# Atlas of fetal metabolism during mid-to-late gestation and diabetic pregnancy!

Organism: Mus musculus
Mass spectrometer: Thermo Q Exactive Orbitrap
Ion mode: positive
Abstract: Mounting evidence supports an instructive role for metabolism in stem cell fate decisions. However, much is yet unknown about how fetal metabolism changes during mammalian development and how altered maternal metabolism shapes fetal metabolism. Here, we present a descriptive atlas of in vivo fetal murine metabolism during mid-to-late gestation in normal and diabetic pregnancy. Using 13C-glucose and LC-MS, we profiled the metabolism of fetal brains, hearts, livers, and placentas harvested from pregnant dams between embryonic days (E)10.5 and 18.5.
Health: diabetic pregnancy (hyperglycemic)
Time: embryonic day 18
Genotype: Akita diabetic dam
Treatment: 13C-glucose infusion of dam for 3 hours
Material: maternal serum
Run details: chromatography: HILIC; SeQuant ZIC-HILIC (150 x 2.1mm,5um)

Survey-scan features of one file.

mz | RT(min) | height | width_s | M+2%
212.174 | 0.12 | 3.8e4 | 17 | -
167.154 | 0.18 | 2.3e4 | 27 | -
212.137 | 0.35 | 1.7e4 | 27 | -
171.119 | 0.35 | 6.8e3 | 27 | -
171.090 | 0.52 | 9.1e3 | 17 | -
89.071 | 0.52 | 4.6e3 | 34 | -
423.247 | 0.52 | 4.4e3 | 24 | -
239.148 | 0.57 | 4.8e3 | 27 | -
208.154 | 0.57 | 4.4e3 | 24 | -
212.128 | 0.63 | 5.9e4 | 77 | -
155.117 | 0.63 | 5.0e3 | 41 | -
210.185 | 0.63 | 4.1e3 | 54 | -
344.891 | 0.63 | 4.1e3 | 20 | -
299.257 | 0.63 | 3.8e3 | 21 | -
234.115 | 0.69 | 5.8e3 | 61 | -
142.948 | 0.69 | 4.9e3 | 48 | -
415.030 | 0.69 | 4.8e3 | 27 | -
212.125 | 0.74 | 4.6e4 | 17 | -
218.102 | 0.74 | 5.3e3 | 65 | -
478.026 | 0.81 | 4.7e3 | 61 | -
239.128 | 0.86 | 5.9e3 | 37 | -
171.106 | 0.86 | 5.3e3 | 31 | -
213.132 | 0.86 | 4.6e3 | 61 | -
226.097 | 0.86 | 4.3e3 | 34 | -
212.059 | 0.97 | 5.5e4 | 31 | -
212.011 | 0.97 | 5.1e4 | 34 | -
234.170 | 0.97 | 5.6e3 | 48 | -
382.039 | 0.97 | 5.6e3 | 58 | -
234.064 | 0.97 | 5.0e3 | 31 | -
227.163 | 0.97 | 4.8e3 | 24 | -
119.085 | 0.97 | 4.5e3 | 58 | -
149.059 | 0.97 | 4.2e3 | 34 | -
424.361 | 0.97 | 3.9e3 | 17 | -
223.168 | 1.03 | 4.3e3 | 24 | -
295.164 | 1.03 | 4.1e3 | 27 | -
212.175 | 1.09 | 4.9e4 | 30 | -
212.063 | 1.09 | 4.9e4 | 17 | -
244.226 | 1.09 | 5.6e3 | 31 | -
211.066 | 1.09 | 5.4e3 | 51 | -
147.080 | 1.09 | 5.0e3 | 65 | -
327.077 | 1.09 | 5.0e3 | 27 | -
104.074 | 1.09 | 4.0e3 | 37 | -
202.068 | 1.14 | 8.8e3 | 51 | -
229.199 | 1.14 | 4.9e3 | 51 | -
239.128 | 1.14 | 4.7e3 | 14 | -
147.076 | 1.14 | 4.4e3 | 20 | -
251.127 | 1.14 | 4.0e3 | 54 | -
212.180 | 1.20 | 2.1e4 | 20 | -
405.523 | 1.47 | 2.8e5 | 14 | -
85.507 | 1.47 | 2.2e5 | 12 | -
438.378 | 1.56 | 3.6e5 | 22 | -
240.231 | 1.56 | 3.5e5 | 28 | -
90.066 | 1.56 | 3.2e5 | 25 | -
87.399 | 1.56 | 3.1e5 | 34 | -
244.185 | 1.60 | 3.7e5 | 28 | -
256.307 | 1.60 | 3.4e5 | 30 | -
105.069 | 1.60 | 3.0e5 | 22 | -
163.147 | 1.65 | 3.4e5 | 11 | -
537.206 | 1.65 | 3.2e5 | 11 | -
135.116 | 1.65 | 3.1e5 | 22 | -
97.100 | 1.65 | 2.9e5 | 22 | -
92.844 | 1.65 | 2.2e5 | 31 | -
121.064 | 1.69 | 3.4e5 | 22 | -
171.101 | 1.69 | 3.4e5 | 22 | -
169.085 | 1.74 | 3.1e5 | 22 | -
307.236 | 1.79 | 3.6e5 | 14 | -
181.122 | 1.79 | 3.4e5 | 20 | -
280.327 | 1.79 | 3.1e5 | 11 | -
579.543 | 1.79 | 3.0e5 | 22 | -
149.132 | 1.79 | 2.8e5 | 20 | -
272.257 | 1.79 | 2.8e5 | 17 | -
299.247 | 1.79 | 2.7e5 | 28 | -
280.233 | 1.83 | 3.4e5 | 25 | -
221.164 | 1.83 | 2.5e5 | 20 | -
200.164 | 1.88 | 3.7e5 | 17 | -
210.148 | 1.88 | 3.5e5 | 20 | -
141.090 | 1.88 | 3.4e5 | 25 | -
450.173 | 1.88 | 3.3e5 | 20 | -
153.090 | 1.88 | 3.2e5 | 17 | -
254.247 | 1.88 | 3.1e5 | 28 | -
182.154 | 1.88 | 3.1e5 | 22 | -
292.211 | 1.88 | 3.0e5 | 17 | -
421.175 | 1.88 | 2.3e5 | 17 | -
137.096 | 1.88 | 1.7e5 | 17 | -
72.044 | 1.93 | 3.6e5 | 23 | -
139.111 | 1.93 | 3.2e5 | 20 | -
228.159 | 1.93 | 3.1e5 | 19 | -
186.112 | 1.93 | 3.0e5 | 31 | -
229.143 | 1.93 | 2.5e5 | 20 | -
250.164 | 1.93 | 2.3e5 | 20 | -
179.063 | 1.93 | 2.2e5 | 23 | -
121.101 | 1.97 | 2.4e5 | 29 | -
285.132 | 1.97 | 2.4e5 | 35 | -
230.139 | 1.97 | 1.9e5 | 141 | -
233.128 | 2.02 | 2.1e5 | 18 | -
176.127 | 2.02 | 2.0e5 | 12 | -
199.148 | 2.06 | 3.2e5 | 35 | -
283.234 | 2.06 | 2.8e5 | 29 | -
316.174 | 2.06 | 1.8e5 | 18 | -
313.320 | 2.11 | 3.7e5 | 45 | -
